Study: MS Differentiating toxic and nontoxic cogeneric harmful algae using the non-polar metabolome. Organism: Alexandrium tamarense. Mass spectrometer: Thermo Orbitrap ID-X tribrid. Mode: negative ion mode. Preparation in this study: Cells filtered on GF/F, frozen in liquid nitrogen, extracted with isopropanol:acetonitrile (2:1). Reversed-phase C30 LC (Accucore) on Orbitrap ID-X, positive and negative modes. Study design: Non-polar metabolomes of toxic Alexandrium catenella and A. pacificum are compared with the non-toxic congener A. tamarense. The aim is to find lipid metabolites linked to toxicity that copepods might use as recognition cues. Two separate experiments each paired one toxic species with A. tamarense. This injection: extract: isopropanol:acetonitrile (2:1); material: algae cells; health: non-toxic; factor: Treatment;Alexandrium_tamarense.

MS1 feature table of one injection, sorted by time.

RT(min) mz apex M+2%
2.69 784.439 2.4e5 -
2.69 930.515 2.0e5 -
2.69 1864.079 1.4e5 -
2.69 959.011 1.2e5 -
2.69 969.508 1.1e5 -
2.69 987.532 9.4e4 -
2.69 1784.170 8.0e4 -
2.69 694.490 7.6e4 -
2.70 929.515 1.4e5 -
2.70 860.376 1.2e5 -
2.70 672.488 1.0e5 -
2.70 1046.529 8.6e4 -
2.71 669.458 2.1e5 -
2.71 769.466 2.0e5 -
2.71 409.311 2.0e5 -
2.71 909.570 1.3e5 -
2.71 653.427 1.0e5 -
2.71 1017.471 9.0e4 -
2.71 762.409 8.6e4 -
2.71 810.574 7.3e4 -
2.72 943.613 1.7e5 -
2.72 676.464 1.5e5 -
2.72 1212.917 1.5e5 -
2.72 734.414 1.1e5 -
2.72 922.569 1.1e5 -
2.72 479.338 9.6e4 -
2.72 1974.052 9.4e4 -
2.72 898.554 9.1e4 -
2.72 669.412 8.0e4 -
2.72 687.448 8.0e4 -
2.72 368.999 7.4e4 -
2.72 936.607 7.3e4 -
2.72 713.402 7.0e4 -
2.73 1303.670 3.5e5 35
2.73 836.532 3.2e5 -
2.73 1295.823 2.5e5 -
2.73 381.174 2.5e5 -
2.73 853.478 2.0e5 -
2.73 839.520 1.6e5 -
2.73 869.575 1.5e5 -
2.73 913.601 1.5e5 -
2.73 522.381 1.5e5 -
2.73 431.299 1.3e5 -
2.73 729.433 1.3e5 -
2.73 576.430 1.1e5 -
2.73 869.506 9.4e4 -
2.73 775.477 7.6e4 -
2.73 226.995 7.5e4 -
2.73 925.602 7.3e4 -
2.73 841.579 4.2e5 -
2.73 477.326 3.7e5 -
2.73 668.510 3.5e5 -
2.73 836.509 3.4e5 31
2.73 774.516 3.2e5 -
2.73 780.522 2.9e5 -
2.73 159.975 2.5e5 -
2.73 757.466 2.4e5 -
2.73 809.449 2.2e5 -
2.73 683.428 2.2e5 -
2.73 508.365 1.8e5 -
2.73 293.176 1.6e5 -
2.73 857.506 1.5e5 -
2.73 649.408 1.5e5 -
2.73 856.599 1.4e5 -
2.73 737.463 1.4e5 -
2.73 745.512 1.3e5 -
2.73 870.454 1.3e5 -
2.73 156.981 1.2e5 -
2.73 698.410 1.2e5 -
2.73 355.019 9.7e4 -
2.73 551.469 9.6e4 -
2.73 683.475 9.5e4 -
2.73 867.559 9.4e4 -
2.73 911.584 9.1e4 -
2.73 682.473 8.4e4 -
2.73 933.593 8.3e4 -
2.73 951.533 7.4e4 -
2.73 485.349 7.2e4 -
2.74 637.385 2.8e5 -
2.74 443.368 2.2e5 -
2.74 861.504 2.1e5 -
2.74 738.457 1.7e5 -
2.74 439.322 1.5e5 -
2.74 1023.224 1.1e5 -
2.74 681.412 9.0e4 -
2.74 204.989 8.0e4 -
2.75 507.222 2.4e5 -
2.75 1565.931 1.4e5 -
2.75 759.482 1.1e5 -
2.75 820.475 1.0e5 -
2.75 698.503 1.0e5 -
2.76 1004.558 2.6e5 -
2.76 824.313 1.3e5 -
2.76 1643.053 8.3e4 -
2.77 818.083 2.3e5 -
2.77 804.925 2.2e5 -
2.77 509.277 1.5e5 -
2.77 805.915 1.3e5 -
2.77 798.913 1.2e5 -
2.77 273.187 1.2e5 -
2.77 739.460 9.4e4 -
2.77 825.340 7.4e4 -
2.78 1531.925 3.7e5 58
2.78 697.407 2.7e5 -
2.78 1582.945 2.4e5 -
2.78 765.446 2.0e5 -
2.78 851.564 1.8e5 -
2.78 923.447 1.7e5 -
2.78 202.993 1.4e5 -
2.78 835.467 1.3e5 -
2.78 819.098 1.2e5 -
2.78 908.481 1.1e5 -
2.79 457.402 2.6e5 -
2.79 623.452 2.6e5 -
2.79 866.470 2.0e5 -
2.79 1567.901 1.3e5 -
2.79 671.428 1.2e5 -
2.79 871.522 1.1e5 -
2.79 894.464 9.3e4 -
2.80 839.459 3.4e5 -
2.80 858.574 2.2e5 -
2.80 1162.919 1.4e5 -
2.80 878.591 1.3e5 -
2.80 1627.055 1.3e5 -
2.80 1565.965 1.0e5 -
2.81 1013.549 1.7e5 -
2.81 1645.917 1.4e5 -
2.81 837.459 1.4e5 -
2.81 487.020 8.7e4 -
2.81 469.030 7.6e4 -
2.82 666.495 3.4e5 -
2.82 541.412 2.0e5 -
2.82 850.548 1.9e5 -
2.82 847.521 1.6e5 -
2.82 947.578 1.5e5 -
2.82 924.585 1.5e5 -
2.82 869.611 1.4e5 -
2.82 734.483 1.2e5 -
2.82 721.468 1.2e5 -
2.82 913.584 1.1e5 -
2.82 1141.618 1.0e5 -
2.82 455.014 9.9e4 -
2.82 673.407 9.3e4 -
2.82 308.998 9.0e4 -
2.82 323.013 8.4e4 -
2.82 387.026 7.2e4 -
2.83 1770.025 3.4e5 -
2.83 855.595 3.1e5 -
2.83 915.599 1.3e5 -
2.83 800.534 1.3e5 -
2.83 523.474 1.2e5 -
2.83 695.391 8.8e4 -
2.83 192.989 8.2e4 -
2.83 1665.956 8.2e4 -
2.83 383.353 8.1e4 -
2.84 831.526 1.0e5 -
2.84 918.632 1.0e5 -
2.84 664.479 8.4e4 -
2.85 1269.767 1.6e5 -
2.85 1631.026 1.2e5 -
2.85 968.669 1.0e5 -
2.85 957.558 4.0e5 -
2.85 641.417 2.0e5 -
2.85 727.454 1.7e5 -
2.85 870.614 1.0e5 -
2.86 993.536 4.2e5 25
2.86 173.435 4.2e5 -
2.86 931.689 3.2e5 -
2.86 806.917 3.1e5 -
2.86 788.486 2.9e5 -
2.86 820.123 2.9e5 -
2.86 767.464 2.1e5 -
2.86 826.377 1.8e5 -
2.86 931.465 1.7e5 -
2.86 1916.126 1.6e5 89
2.86 821.138 1.5e5 -
2.86 203.497 1.4e5 -
2.86 958.548 1.4e5 -
2.86 957.544 1.4e5 -
2.86 911.586 1.3e5 -
2.87 1535.958 3.9e5 47
2.87 839.564 3.0e5 -
2.87 1571.934 2.4e5 -
2.87 275.202 2.1e5 -
2.87 800.879 2.0e5 -
2.87 839.477 1.7e5 -
2.87 807.908 1.7e5 -
2.87 801.860 1.2e5 -
2.87 910.496 1.1e5 -
2.88 723.436 3.0e5 -
2.88 590.446 2.3e5 -
2.88 724.501 2.1e5 -
2.88 768.466 1.8e5 -
2.88 1851.123 1.1e5 -
2.89 443.248 2.9e5 -
2.89 832.476 2.9e5 -
2.89 682.490 2.6e5 -
2.89 1037.241 1.5e5 -
2.89 459.327 1.2e5 -
2.89 1117.542 9.3e4 -
